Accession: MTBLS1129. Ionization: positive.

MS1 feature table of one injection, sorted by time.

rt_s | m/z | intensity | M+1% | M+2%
399 | 253.633 | 3.2e3 | - | -
399 | 309.278 | 4.3e3 | - | -
399 | 469.316 | 3.4e3 | - | -
400 | 275.155 | 4.2e3 | - | -
400 | 236.999 | 3.2e3 | - | -
400 | 736.481 | 9.1e3 | 39 | -
400 | 478.326 | 3.9e3 | - | -
401 | 274.656 | 1.7e4 | 26 | -
401 | 594.307 | 4.2e3 | 30 | -
401 | 788.615 | 3.8e3 | - | -
402 | 440.374 | 8.3e3 | 29 | -
402 | 692.457 | 8.1e3 | 39 | -
402 | 384.280 | 3.4e3 | - | -
402 | 350.325 | 2.4e4 | 20 | -
402 | 151.096 | 1.6e4 | - | -
402 | 345.237 | 1.5e4 | - | -
402 | 385.226 | 1.3e4 | 15 | -
402 | 623.508 | 1.2e4 | 50 | 39
402 | 469.177 | 9.6e3 | 19 | -
402 | 382.277 | 9.1e3 | - | -
402 | 250.112 | 6.8e3 | - | -
402 | 330.247 | 6.7e3 | 22 | -
402 | 471.210 | 5.6e3 | 30 | -
402 | 181.621 | 5.6e3 | - | -
402 | 722.503 | 3.8e3 | - | -
402 | 424.789 | 3.8e3 | - | -
402 | 707.462 | 3.7e3 | - | -
402 | 172.112 | 3.4e3 | - | -
403 | 323.254 | 2.5e4 | 18 | -
403 | 398.219 | 1.8e4 | - | -
403 | 199.634 | 1.5e4 | 21 | -
403 | 407.207 | 1.3e4 | 18 | -
403 | 661.467 | 1.0e4 | 34 | -
403 | 396.203 | 9.7e3 | 19 | -
403 | 487.188 | 8.8e3 | - | -
403 | 343.224 | 8.2e3 | 28 | -
403 | 400.214 | 8.0e3 | 21 | -
403 | 248.245 | 7.9e3 | - | -
403 | 292.160 | 7.5e3 | 17 | -
403 | 394.351 | 6.7e3 | 26 | -
403 | 723.435 | 6.6e3 | 46 | -
403 | 278.143 | 6.5e3 | - | -
403 | 251.130 | 5.3e3 | - | -
403 | 399.259 | 5.0e3 | - | -
403 | 780.546 | 4.9e3 | 42 | -
403 | 424.197 | 4.6e3 | - | -
403 | 163.148 | 4.2e3 | - | -
403 | 177.163 | 4.0e3 | - | -
403 | 135.117 | 3.8e3 | - | -
403 | 466.328 | 3.6e3 | - | -
403 | 255.127 | 3.6e3 | - | -
403 | 269.143 | 3.5e3 | - | -
403 | 403.234 | 3.4e3 | - | -
403 | 375.241 | 3.3e3 | - | -
403 | 478.388 | 7.5e3 | 34 | -
403 | 264.128 | 6.0e3 | - | -
403 | 236.095 | 4.8e3 | - | -
403 | 367.213 | 4.6e3 | - | -
403 | 521.401 | 4.2e3 | 64 | -
403 | 810.596 | 3.3e3 | 35 | -
403 | 228.233 | 1.2e4 | - | -
403 | 726.558 | 4.3e3 | - | -
404 | 678.478 | 5.6e3 | 39 | -
404 | 452.313 | 2.7e4 | 20 | 4
404 | 648.429 | 7.8e3 | 33 | -
405 | 426.357 | 1.0e4 | - | -
405 | 634.451 | 7.2e3 | 37 | -
406 | 590.425 | 8.7e3 | 33 | -
406 | 604.405 | 6.3e3 | 38 | -
407 | 272.936 | 4.4e3 | - | -
407 | 546.400 | 8.5e3 | 33 | -
408 | 490.329 | 1.3e4 | 21 | 7
408 | 677.340 | 1.2e4 | 35 | 18
408 | 394.269 | 5.3e3 | - | -
408 | 287.662 | 4.7e3 | - | -
408 | 536.370 | 1.9e4 | - | -
408 | 560.380 | 6.1e3 | 30 | -
408 | 788.616 | 4.3e3 | - | -
408 | 534.391 | 4.1e3 | 26 | -
408 | 502.373 | 5.8e3 | 25 | -
409 | 507.327 | 4.4e3 | - | -
409 | 226.157 | 3.6e3 | - | -
409 | 82.015 | 4.2e3 | - | -
409 | 117.959 | 3.5e3 | - | -
409 | 463.302 | 5.8e3 | - | -
409 | 458.347 | 3.7e3 | - | -
410 | 419.278 | 6.5e3 | 29 | -
410 | 472.399 | 5.3e3 | 30 | -
410 | 375.251 | 6.8e3 | 20 | -
410 | 419.274 | 6.8e3 | 28 | -
410 | 516.355 | 5.0e3 | 26 | -
410 | 437.198 | 3.7e3 | - | -
411 | 360.362 | 1.2e4 | 26 | -
411 | 504.406 | 4.0e3 | 31 | -
411 | 474.291 | 4.0e3 | - | -
411 | 245.635 | 3.8e3 | - | -
411 | 346.269 | 5.0e3 | 19 | -
411 | 474.298 | 3.5e3 | - | -
412 | 428.851 | 1.1e4 | - | -
412 | 429.860 | 7.8e3 | - | -
